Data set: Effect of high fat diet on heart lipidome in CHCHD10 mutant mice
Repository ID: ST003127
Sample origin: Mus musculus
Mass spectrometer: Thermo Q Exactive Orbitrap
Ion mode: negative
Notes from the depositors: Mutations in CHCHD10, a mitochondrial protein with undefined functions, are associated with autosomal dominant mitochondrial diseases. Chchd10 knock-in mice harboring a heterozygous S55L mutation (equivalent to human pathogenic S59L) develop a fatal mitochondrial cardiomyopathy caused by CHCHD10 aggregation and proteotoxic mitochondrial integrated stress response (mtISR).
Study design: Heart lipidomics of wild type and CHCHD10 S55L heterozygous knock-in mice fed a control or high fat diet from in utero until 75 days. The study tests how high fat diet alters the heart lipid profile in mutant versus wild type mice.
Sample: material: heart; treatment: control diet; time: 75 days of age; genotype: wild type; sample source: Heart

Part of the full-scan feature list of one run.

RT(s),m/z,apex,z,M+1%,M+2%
949,880.589,8.9e4,-,-,-
949,1003.521,8.2e4,-,-,-
950,1559.102,2.3e5,1,76,-
950,908.520,1.6e5,-,-,-
950,1569.071,1.3e5,-,-,-
950,1006.534,1.1e5,1,42,-
950,924.560,1.1e5,-,-,-
950,1595.087,1.0e5,-,-,-
950,1581.080,9.9e4,1,70,-
950,1048.504,8.8e4,-,-,-
950,782.535,5.5e4,-,-,-
951,986.535,4.1e5,1,53,19
952,934.522,4.0e5,1,93,-
952,1466.972,1.7e5,-,-,-
952,694.994,1.7e5,-,-,-
952,806.536,1.4e5,-,-,-
953,920.557,6.8e5,-,-,-
953,797.534,1.8e5,-,-,-
953,991.639,1.1e5,-,-,-
954,902.532,4.3e5,1,39,-
954,1205.752,4.1e5,1,70,40
954,916.572,2.4e5,-,-,-
955,981.523,2.6e5,-,-,-
957,849.894,3.9e5,-,-,-
957,692.000,3.7e5,-,-,-
957,212.768,2.4e5,-,-,-
957,212.392,9.9e4,-,-,-
959,852.210,3.1e5,-,-,-
959,847.534,3.0e5,1,45,-
960,980.517,6.4e5,-,-,-
960,212.893,5.2e5,-,-,-
960,212.520,3.1e5,-,-,-
962,1546.108,6.9e5,1,104,60
962,850.911,2.6e5,-,-,-
963,814.561,2.9e5,-,-,-
963,691.001,2.7e5,-,-,-
965,733.503,2.9e5,-,-,-
965,1466.971,1.9e5,-,-,-
967,894.552,3.8e5,1,68,-
968,1565.961,2.4e5,-,-,-
968,774.507,1.4e5,1,45,-
968,249.978,1.2e5,-,-,-
969,859.534,6.1e5,-,-,-
969,880.589,4.0e5,-,-,-
969,808.541,1.5e5,-,-,-
969,1544.067,1.4e5,1,91,-
969,890.555,1.2e5,-,-,-
969,215.858,7.4e4,-,-,-
970,797.534,1.2e5,-,-,-
970,806.496,9.8e4,-,-,-
970,235.926,9.4e4,-,-,-
970,1571.085,8.2e4,-,-,-
972,893.566,7.2e5,1,48,-
972,866.547,5.4e5,-,-,-
972,928.545,1.3e5,-,-,-
972,1221.744,1.1e5,-,-,-
972,991.639,8.7e4,-,-,-
972,219.147,8.6e4,-,-,-
973,977.538,4.8e5,1,67,15
973,1576.075,3.8e5,1,90,45
973,960.537,2.1e5,1,62,-
973,695.464,7.9e4,-,-,-
973,231.087,7.1e4,-,-,-
973,1007.536,7.0e4,-,-,-
974,921.566,3.3e5,1,31,-
974,1205.752,3.1e5,1,74,38
974,986.536,3.0e5,1,54,27
974,822.566,2.1e5,1,43,-
974,712.493,1.8e5,1,33,-
974,908.519,1.5e5,-,-,-
974,694.482,1.5e5,-,-,-
974,936.537,1.4e5,1,47,-
974,854.486,9.5e4,-,-,-
974,982.524,6.4e4,-,-,-
974,928.605,5.9e4,-,-,-
975,838.501,5.2e5,1,52,-
975,844.550,1.9e5,1,84,-
975,1012.550,1.7e5,1,62,-
975,855.493,1.4e5,-,-,-
975,755.547,9.5e4,-,-,-
975,1048.505,7.7e4,-,-,-
975,888.560,7.7e4,-,-,-
975,547.507,7.6e4,-,-,-
975,1038.495,6.5e4,-,-,-
975,802.560,5.7e4,-,-,-
976,789.527,3.5e5,-,-,-
977,767.519,2.1e5,-,-,-
977,1366.977,1.7e5,-,-,-
977,294.179,9.7e4,-,-,-
977,525.463,9.3e4,-,-,-
977,830.496,6.3e4,-,-,-
978,818.517,3.3e5,1,44,-
978,887.556,3.2e5,-,-,-
978,839.544,2.5e5,-,-,-
978,805.529,1.5e5,-,-,-
978,1557.092,1.1e5,1,77,-
978,1570.112,1.0e5,1,67,-
978,951.524,8.2e4,-,-,-
978,690.004,7.5e4,-,-,-
978,695.995,7.1e4,-,-,-
978,650.949,6.9e4,-,-,-
978,784.515,6.8e4,-,-,-
980,883.538,3.7e5,1,46,-
980,779.542,2.1e5,-,-,-
980,1579.146,1.8e5,1,112,52
980,1473.079,1.7e5,1,98,49
980,906.616,1.6e5,1,40,-
980,1453.091,1.4e5,1,112,-
980,690.507,1.1e5,-,-,-
980,236.105,1.0e5,-,-,-
980,732.498,8.7e4,-,-,-
980,886.507,7.8e4,-,-,-
980,221.154,7.2e4,-,-,-
980,916.572,6.2e4,-,-,-
981,747.511,3.8e5,-,-,-
981,832.545,1.9e5,1,48,-
981,831.526,1.6e5,-,-,-
981,1518.119,1.5e5,1,86,-
982,1450.132,6.8e5,1,86,44
982,1553.127,6.4e5,1,107,52
982,799.539,1.9e5,-,-,-
982,877.528,1.9e5,-,-,-
982,473.282,8.3e4,-,-,-
983,809.519,4.5e5,-,-,-
983,720.496,1.7e5,-,-,-
983,1541.063,1.6e5,-,-,-
984,810.527,3.8e5,1,35,-
984,1559.077,3.1e5,1,77,53
984,311.169,2.9e5,-,-,-
984,339.200,2.6e5,-,-,-
984,902.516,2.5e5,-,-,-
984,892.488,1.5e5,1,78,-
984,806.536,1.3e5,-,-,-
984,297.152,9.8e4,-,-,-
984,326.187,6.2e4,-,-,-
985,231.931,3.5e5,-,-,-
985,918.479,3.4e5,1,62,-
985,924.497,3.0e5,1,63,-
985,872.486,2.9e5,-,-,-
985,919.505,2.0e5,-,-,-
987,1165.988,2.1e5,-,-,-
987,634.880,1.3e5,-,-,-
987,833.914,1.2e5,-,-,-
988,747.497,5.2e5,1,49,-
988,208.635,5.1e5,-,-,-
988,860.544,4.4e5,-,-,-
988,979.453,3.5e5,1,59,-
988,1566.072,3.0e5,1,81,59
988,1572.166,2.7e5,1,104,58
988,208.886,2.2e5,-,-,-
988,936.453,1.9e5,1,72,-
988,932.504,1.6e5,-,-,-
988,892.570,1.5e5,-,-,-
988,208.760,8.3e4,-,-,-
988,934.457,6.9e4,-,-,-
989,1529.128,4.2e5,1,105,-
989,233.154,1.3e5,-,-,-
989,873.489,1.1e5,-,-,-
990,722.614,2.9e5,-,-,-
990,207.635,1.7e5,-,-,-
990,874.554,1.6e5,-,-,-
991,1558.103,3.4e5,1,120,-
991,873.550,1.4e5,-,-,-
992,956.520,2.9e5,1,60,-
992,206.768,1.6e5,-,-,-
993,1564.199,6.0e5,1,77,34
993,759.519,4.3e5,-,-,-
993,781.631,4.1e5,-,-,-
993,206.894,2.8e5,-,-,-
996,723.497,2.8e5,-,-,-
997,831.576,2.3e5,-,-,-
998,862.555,6.6e5,-,-,-
998,842.547,5.8e5,-,-,-
998,213.826,2.5e5,-,-,-
999,920.566,5.9e5,1,66,-
999,221.641,4.3e5,-,-,-
1000,792.557,5.5e5,-,-,-
1000,869.567,4.8e5,-,-,-
1000,886.238,4.4e5,-,-,-
1000,221.515,2.1e5,-,-,-
1001,1015.511,3.4e5,-,-,-
1003,884.847,3.9e5,-,-,-
1003,1193.752,3.0e5,-,-,-
1003,205.038,8.2e4,-,-,-
1004,732.496,6.4e5,1,46,-
1005,205.148,3.0e5,-,-,-
1005,1569.071,1.4e5,-,-,-
1005,205.288,9.0e4,-,-,-
1006,1565.959,3.8e5,-,-,-
1006,892.465,3.8e5,-,-,-
1006,231.931,3.2e5,-,-,-
1006,846.470,1.4e5,-,-,-
1008,1596.099,7.2e5,1,83,33
1009,880.599,5.2e5,-,-,-
1012,760.516,5.9e5,-,-,-
1012,900.576,4.6e5,1,72,-
1012,851.521,3.3e5,-,-,-
1013,585.329,5.6e5,1,49,-
1013,789.105,3.5e5,1,27,-
1013,918.483,3.0e5,-,-,-
1013,872.484,2.4e5,-,-,-
1013,787.926,1.9e5,-,-,-
1013,200.955,1.0e5,-,-,-
1013,200.951,9.5e4,-,-,-
1014,758.513,5.7e5,-,-,-
1014,772.528,4.5e5,-,-,-
1014,325.184,3.5e5,-,-,-
1014,1584.118,2.8e5,-,-,-
1014,860.544,2.6e5,-,-,-
1014,327.232,1.3e5,-,-,-
1016,200.894,1.2e5,-,-,-
1017,793.536,5.8e5,1,79,40
1017,720.498,5.2e5,-,-,-
1017,774.585,4.3e5,-,-,-
1017,200.643,3.7e5,-,-,-
1017,1511.033,2.7e5,1,106,-
1017,699.496,2.2e5,-,-,-
1017,200.768,5.6e4,-,-,-
1019,803.160,2.0e5,-,-,-
1020,1568.092,6.3e5,1,78,-
1020,1165.987,2.5e5,-,-,-
1021,768.554,6.8e5,-,-,-
1021,929.536,3.8e5,1,53,-
1021,748.059,2.1e5,-,-,-
1021,1534.103,2.0e5,-,-,-
1021,215.390,8.2e4,-,-,-
1022,1559.050,2.9e5,-,-,-
1022,775.511,1.5e5,-,-,-
1023,890.593,5.9e5,1,62,21
1023,820.549,5.5e5,-,-,-
1023,747.428,2.6e5,-,-,-
1023,928.569,1.9e5,-,-,-
1023,848.447,1.7e5,-,-,-
1024,748.577,2.6e5,-,-,-
1024,1513.036,1.7e5,-,-,-
1025,1466.971,2.1e5,-,-,-
1025,847.442,1.7e5,-,-,-
1025,1529.075,1.6e5,-,-,-
1025,207.147,1.6e5,-,-,-
1025,877.477,1.2e5,-,-,-
1025,1567.093,1.2e5,-,-,-
1027,769.557,4.1e5,1,35,-
1027,878.554,3.8e5,1,60,28
1027,895.550,1.3e5,-,-,-
1027,932.563,1.3e5,-,-,-
1027,923.567,1.2e5,-,-,-
1027,662.477,1.1e5,-,-,-
1027,888.446,1.1e5,-,-,-
1028,873.550,2.6e5,-,-,-
1028,817.513,1.6e5,-,-,-
1028,1219.767,1.4e5,-,-,-
1028,774.586,1.4e5,-,-,-
1028,958.532,1.2e5,-,-,-
1028,932.520,1.1e5,-,-,-
1029,728.604,2.7e5,1,37,-
1029,822.568,1.9e5,-,-,-
1029,1579.065,1.4e5,-,-,-
1029,912.534,9.0e4,-,-,-
1029,875.562,8.7e4,-,-,-
1030,231.931,3.0e5,-,-,-
1030,747.558,1.7e5,-,-,-
1030,859.528,1.0e5,-,-,-
1030,873.502,8.8e4,-,-,-
1030,690.005,8.5e4,-,-,-
1030,851.521,8.3e4,-,-,-
1031,894.546,1.9e5,-,-,-
1031,1487.031,1.5e5,1,85,-
1031,954.542,1.4e5,-,-,-
1031,1220.771,1.1e5,-,-,-
1031,766.572,9.8e4,-,-,-
1031,924.500,9.3e4,-,-,-
1031,740.548,7.4e4,-,-,-
1032,249.978,1.7e5,-,-,-
1032,1266.983,1.3e5,-,-,-
1032,1520.068,1.3e5,-,-,-
1032,817.570,1.0e5,-,-,-
1032,1498.074,1.0e5,-,-,-
1032,235.926,9.6e4,-,-,-
1032,1443.088,8.5e4,-,-,-
1032,326.187,7.9e4,-,-,-
1032,312.172,7.7e4,-,-,-
1032,602.891,6.0e4,-,-,-
1034,688.493,4.9e5,1,40,-
1034,1522.083,3.0e5,-,-,-
1034,723.517,2.1e5,-,-,-
1034,689.559,1.5e5,-,-,-
1034,778.555,8.8e4,-,-,-
1034,865.521,7.3e4,-,-,-
1035,1478.022,4.0e5,-,-,-
1035,900.570,2.2e5,1,44,-
1035,801.504,1.9e5,-,-,-
1035,1502.019,1.6e5,1,113,-
1035,823.486,1.5e5,-,-,-
1035,868.466,1.4e5,1,57,-
1035,874.485,1.1e5,-,-,-
1035,882.527,1.1e5,-,-,-
1035,925.591,8.7e4,-,-,-
1035,808.549,7.9e4,-,-,-
1036,918.588,2.1e5,-,-,-
1036,1566.963,1.3e5,-,-,-
1037,708.498,2.1e5,1,57,-
1037,895.581,1.6e5,-,-,-
1038,1479.027,4.3e5,1,54,-
1038,1581.109,3.7e5,1,113,53
1038,744.564,3.3e5,1,73,-
1038,1528.038,3.2e5,1,92,-
1038,1523.088,3.2e5,-,-,-
1038,1555.091,3.0e5,-,-,-
1038,1571.088,2.5e5,-,-,-
1038,823.549,2.4e5,-,-,-
1038,696.497,1.6e5,-,-,-
1038,1514.052,1.5e5,-,-,-
1038,937.584,1.4e5,-,-,-
1038,806.533,1.0e5,-,-,-
1039,768.534,3.9e5,-,-,-
1039,213.147,2.0e5,-,-,-
1039,1597.105,1.7e5,-,-,-
1039,1552.048,1.6e5,1,90,-
1039,213.398,7.3e4,-,-,-
1040,904.608,5.7e5,1,70,18
1040,894.481,2.0e5,-,-,-
1040,982.534,1.8e5,-,-,-
1042,561.523,3.5e5,1,44,-
1042,1554.057,3.0e5,1,61,-
1042,827.520,2.8e5,-,-,-
1042,1524.090,2.0e5,-,-,-
1042,1559.115,1.7e5,-,-,-
1042,936.538,1.6e5,-,-,-
1042,862.506,1.6e5,-,-,-
1042,848.486,1.5e5,-,-,-
1042,737.585,1.5e5,-,-,-
1042,849.498,1.5e5,-,-,-
1042,765.080,1.4e5,-,-,-
1042,201.690,1.3e5,-,-,-
1042,578.513,1.2e5,-,-,-
1042,988.552,1.2e5,-,-,-
1042,1541.066,5.8e4,-,-,-
1043,1517.130,3.2e5,1,103,59
1043,1598.112,2.6e5,1,90,-
1043,763.963,1.7e5,-,-,-
1043,871.574,1.6e5,-,-,-
1044,1549.102,5.7e5,1,57,-
1044,846.568,2.3e5,-,-,-
1044,734.512,1.5e5,1,36,-
1044,1266.985,1.4e5,-,-,-
1044,895.486,1.3e5,-,-,-
1044,787.572,1.2e5,-,-,-
1045,832.587,2.1e5,-,-,-
1046,750.543,3.1e5,1,53,-
1046,865.591,3.1e5,-,-,-
1046,946.579,2.2e5,1,62,-
1046,814.594,2.0e5,-,-,-
1046,794.565,1.9e5,-,-,-
1046,1595.145,1.4e5,-,-,-
1046,769.558,1.2e5,-,-,-
1046,233.154,1.0e5,-,-,-
1047,554.479,3.8e5,1,33,-
1047,1576.129,2.2e5,1,66,-
1047,801.538,1.5e5,-,-,-
1047,760.551,1.3e5,-,-,-
1047,900.499,1.0e5,-,-,-
1047,847.570,8.6e4,-,-,-
1048,878.554,6.6e5,1,57,21
1048,1532.097,2.5e5,-,-,-
1048,571.469,1.7e5,-,-,-
1048,868.563,1.5e5,-,-,-
1048,221.894,7.5e4,-,-,-
1050,955.553,5.5e5,1,57,-
1050,1594.136,1.2e5,-,-,-
1050,690.004,8.2e4,-,-,-
1051,790.567,6.6e5,-,-,-
1051,776.550,5.4e5,-,-,-
1051,326.187,6.3e4,-,-,-
1052,800.535,3.0e5,-,-,-
1052,1275.752,2.7e5,1,57,-
1052,923.582,1.8e5,-,-,-
1052,773.607,1.6e5,-,-,-
1052,842.524,1.4e5,-,-,-
1052,1025.255,9.6e4,-,-,-
1053,908.564,2.1e5,-,-,-
1053,807.519,1.4e5,-,-,-
1053,801.567,1.1e5,-,-,-
1053,857.565,1.0e5,-,-,-
1053,1541.102,1.0e5,-,-,-
1053,695.995,8.9e4,-,-,-
1054,782.496,3.4e5,1,62,-
1054,650.949,1.3e5,-,-,-
1054,875.566,9.4e4,-,-,-
1055,831.486,3.4e5,-,-,-
1055,1542.093,2.3e5,1,91,-
1055,1504.071,1.8e5,1,85,-
1057,1538.094,4.7e5,1,118,68
1057,1536.043,3.6e5,1,98,-
1057,844.487,2.9e5,-,-,-
1057,736.552,2.2e5,-,-,-
1057,818.583,1.8e5,-,-,-
1057,894.443,1.8e5,-,-,-
1057,821.550,1.5e5,-,-,-
1057,1528.074,1.3e5,-,-,-
1057,883.491,7.1e4,-,-,-
